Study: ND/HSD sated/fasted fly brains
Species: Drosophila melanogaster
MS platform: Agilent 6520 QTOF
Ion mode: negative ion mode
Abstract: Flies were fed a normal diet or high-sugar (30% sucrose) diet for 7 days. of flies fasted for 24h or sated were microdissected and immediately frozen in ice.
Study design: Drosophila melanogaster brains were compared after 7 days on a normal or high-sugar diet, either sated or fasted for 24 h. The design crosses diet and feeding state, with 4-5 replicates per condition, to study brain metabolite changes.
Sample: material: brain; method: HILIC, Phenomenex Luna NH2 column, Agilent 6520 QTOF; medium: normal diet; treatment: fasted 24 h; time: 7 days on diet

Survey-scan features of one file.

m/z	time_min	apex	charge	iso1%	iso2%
604.811	25.49	7.4e2	-	-	-
432.934	25.49	6.9e2	-	-	-
373.860	25.49	6.7e2	-	-	-
413.857	25.50	1.7e3	-	-	-
535.088	25.50	1.1e3	2	57	-
390.865	25.52	9.0e2	-	-	-
392.858	25.52	8.2e2	-	-	-
233.046	25.54	9.5e2	-	-	-
597.819	25.54	9.0e2	-	-	-
786.756	25.54	7.3e2	-	-	-
538.804	25.54	6.9e2	-	-	-
354.955	25.55	1.6e3	-	-	-
252.923	25.55	1.4e3	-	-	-
502.836	25.55	1.3e3	-	-	-
956.974	25.55	1.2e3	-	-	-
276.928	25.55	1.0e3	-	-	-
544.845	25.55	7.7e2	-	-	-
492.805	25.55	6.9e2	-	-	-
330.908	25.57	1.3e3	-	-	-
537.810	25.57	9.2e2	-	-	-
373.866	25.57	6.7e2	-	-	-
595.796	25.59	1.1e3	-	-	-
431.832	25.59	8.9e2	-	-	-
621.821	25.59	8.0e2	-	-	-
596.809	25.60	1.7e3	-	-	-
291.084	25.62	7.5e2	-	-	-
313.899	25.62	7.4e2	-	-	-
535.083	25.64	1.5e3	-	-	-
176.978	25.64	8.5e2	-	-	-
736.768	25.64	6.7e2	-	-	-
260.919	25.65	1.8e3	-	-	-
691.975	25.65	1.1e3	-	-	-
314.892	25.67	1.3e3	-	-	-
270.929	25.67	1.1e3	-	-	-
881.027	25.67	7.2e2	-	-	-
452.819	25.67	7.0e2	-	-	-
598.820	25.67	6.8e2	-	-	-
138.937	25.69	1.8e3	-	-	-
478.834	25.69	9.2e2	-	-	-
296.880	25.69	7.0e2	-	-	-
255.234	25.70	1.0e3	-	-	-
356.845	25.72	7.3e2	-	-	-
726.782	25.72	7.0e2	-	-	-
320.886	25.72	6.9e2	-	-	-
212.915	25.74	1.0e3	-	-	-
640.780	25.74	1.0e3	-	-	-
248.971	25.74	7.4e2	-	-	-
550.767	25.75	9.2e2	-	-	-
551.816	25.75	8.2e2	-	-	-
196.907	25.77	1.9e3	-	-	-
759.771	25.77	9.0e2	-	-	-
311.905	25.79	1.9e3	-	-	-
477.839	25.79	1.9e3	-	-	-
285.047	25.79	1.2e3	-	-	-
699.793	25.79	9.3e2	-	-	-
332.881	25.79	8.8e2	-	-	-
381.903	25.79	7.8e2	-	-	-
337.061	25.79	7.7e2	-	-	-
521.845	25.79	6.8e2	-	-	-
1000.924	25.80	1.7e3	-	-	-
356.849	25.80	8.8e2	-	-	-
291.083	25.80	8.0e2	-	-	-
484.879	25.80	6.7e2	-	-	-
537.807	25.82	1.0e3	-	-	-
492.804	25.82	7.4e2	-	-	-
621.828	25.82	6.8e2	-	-	-
400.862	25.84	8.9e2	-	-	-
364.893	25.84	8.6e2	-	-	-
198.952	25.84	7.6e2	-	-	-
287.914	25.84	7.6e2	-	-	-
459.829	25.84	7.1e2	-	-	-
501.839	25.85	1.5e3	-	-	-
150.938	25.85	1.2e3	-	-	-
319.889	25.85	9.1e2	-	-	-
254.957	25.85	8.9e2	-	-	-
373.864	25.85	6.8e2	-	-	-
330.904	25.87	1.6e3	-	-	-
356.994	25.87	7.6e2	-	-	-
276.877	25.87	6.7e2	-	-	-
176.932	25.89	1.6e3	-	-	-
114.927	25.89	1.2e3	-	-	-
276.929	25.89	8.0e2	-	-	-
516.796	25.90	7.9e2	-	-	-
559.812	25.90	7.7e2	-	-	-
254.906	25.92	1.9e3	-	-	-
736.766	25.92	7.2e2	-	-	-
176.045	25.94	1.5e3	-	-	-
538.804	25.94	7.3e2	1	49	-
350.853	25.94	6.8e2	-	-	-
672.755	25.95	8.6e2	-	-	-
340.894	25.95	8.0e2	-	-	-
786.761	25.95	6.8e2	-	-	-
596.816	25.97	1.8e3	-	-	-
212.914	25.97	1.2e3	-	-	-
337.066	25.97	8.1e2	-	-	-
348.857	25.99	9.3e2	-	-	-
491.800	25.99	8.9e2	-	-	-
285.050	25.99	8.3e2	-	-	-
544.848	25.99	7.8e2	-	-	-
595.797	26.00	1.0e3	-	-	-
551.820	26.00	8.8e2	-	-	-
735.777	26.00	6.8e2	-	-	-
313.901	26.02	9.8e2	-	-	-
621.827	26.02	9.1e2	-	-	-
983.990	26.02	8.8e2	-	-	-
699.801	26.02	7.4e2	-	-	-
275.880	26.04	1.0e3	-	-	-
431.838	26.04	7.7e2	-	-	-
390.865	26.05	1.3e3	-	-	-
432.831	26.05	1.2e3	-	-	-
597.821	26.05	8.8e2	-	-	-
452.824	26.07	8.5e2	-	-	-
295.890	26.07	7.7e2	-	-	-
134.974	26.09	7.9e2	-	-	-
320.882	26.09	7.1e2	-	-	-
864.741	26.09	6.8e2	-	-	-
630.794	26.10	8.1e2	1	50	-
356.848	26.10	7.5e2	-	-	-
882.750	26.10	6.9e2	-	-	-
354.859	26.12	1.3e3	-	-	-
272.884	26.12	1.1e3	-	-	-
561.811	26.12	6.8e2	-	-	-
505.989	26.14	1.4e3	-	-	-
362.898	26.14	6.7e2	-	-	-
314.897	26.15	1.3e3	-	-	-
233.045	26.15	8.8e2	-	-	-
285.100	26.17	8.0e2	-	-	-
348.854	26.17	7.9e2	-	-	-
413.874	26.19	1.9e3	-	-	-
581.816	26.19	7.0e2	-	-	-
637.786	26.20	1.3e3	-	-	-
516.803	26.20	9.4e2	-	-	-
864.738	26.20	8.5e2	-	-	-
152.932	26.20	6.9e2	-	-	-
413.824	26.22	1.6e3	-	-	-
252.923	26.22	1.3e3	-	-	-
141.017	26.22	8.2e2	-	-	-
613.783	26.22	7.7e2	-	-	-
314.891	26.24	1.4e3	-	-	-
176.979	26.24	1.1e3	-	-	-
291.087	26.24	9.3e2	-	-	-
516.023	26.24	8.6e2	-	-	-
733.769	26.24	7.0e2	-	-	-
260.920	26.25	1.9e3	-	-	-
838.744	26.25	9.8e2	-	-	-
426.023	26.25	8.7e2	-	-	-
134.973	26.29	1.0e3	-	-	-
317.890	26.29	7.4e2	-	-	-
533.812	26.30	2.1e3	-	-	-
559.809	26.30	8.6e2	-	-	-
175.957	26.30	7.2e2	-	-	-
272.885	26.32	9.7e2	-	-	-
356.991	26.32	9.0e2	-	-	-
176.933	26.34	1.3e3	-	-	-
762.765	26.34	8.3e2	1	42	-
330.906	26.35	1.6e3	-	-	-
595.795	26.35	1.2e3	-	-	-
348.860	26.35	8.4e2	-	-	-
337.060	26.35	8.0e2	-	-	-
208.073	26.35	8.0e2	-	-	-
521.848	26.35	7.5e2	-	-	-
330.849	26.35	7.3e2	-	-	-
735.771	26.35	6.9e2	-	-	-
621.823	26.37	1.0e3	-	-	-
198.953	26.37	9.0e2	-	-	-
432.933	26.37	7.9e2	-	-	-
320.887	26.39	7.1e2	-	-	-
581.811	26.39	7.1e2	-	-	-
553.818	26.40	1.3e3	-	-	-
674.801	26.40	6.9e2	-	-	-
176.978	26.40	6.9e2	-	-	-
270.928	26.42	8.9e2	-	-	-
255.233	26.42	8.4e2	-	-	-
699.792	26.42	8.2e2	-	-	-
276.929	26.44	8.5e2	-	-	-
272.881	26.47	1.1e3	-	-	-
550.768	26.47	9.8e2	-	-	-
478.838	26.47	8.9e2	-	-	-
285.095	26.47	7.9e2	-	-	-
390.862	26.49	8.6e2	-	-	-
174.058	26.50	6.7e2	-	-	-
199.000	26.52	1.5e3	-	-	-
254.958	26.52	9.1e2	-	-	-
672.754	26.54	6.7e2	-	-	-
621.829	26.55	8.0e2	-	-	-
378.991	26.55	7.3e2	-	-	-
432.834	26.57	9.4e2	-	-	-
452.819	26.57	8.3e2	-	-	-
312.983	26.59	7.4e2	-	-	-
255.231	26.59	7.1e2	-	-	-
691.974	26.60	1.5e3	-	-	-
176.932	26.60	1.4e3	-	-	-
332.885	26.60	1.0e3	-	-	-
197.038	26.60	9.1e2	-	-	-
630.795	26.60	7.6e2	-	-	-
681.788	26.60	7.6e2	-	-	-
141.017	26.60	7.0e2	-	-	-
150.940	26.62	1.3e3	-	-	-
174.056	26.62	7.4e2	-	-	-
248.971	26.62	7.3e2	-	-	-
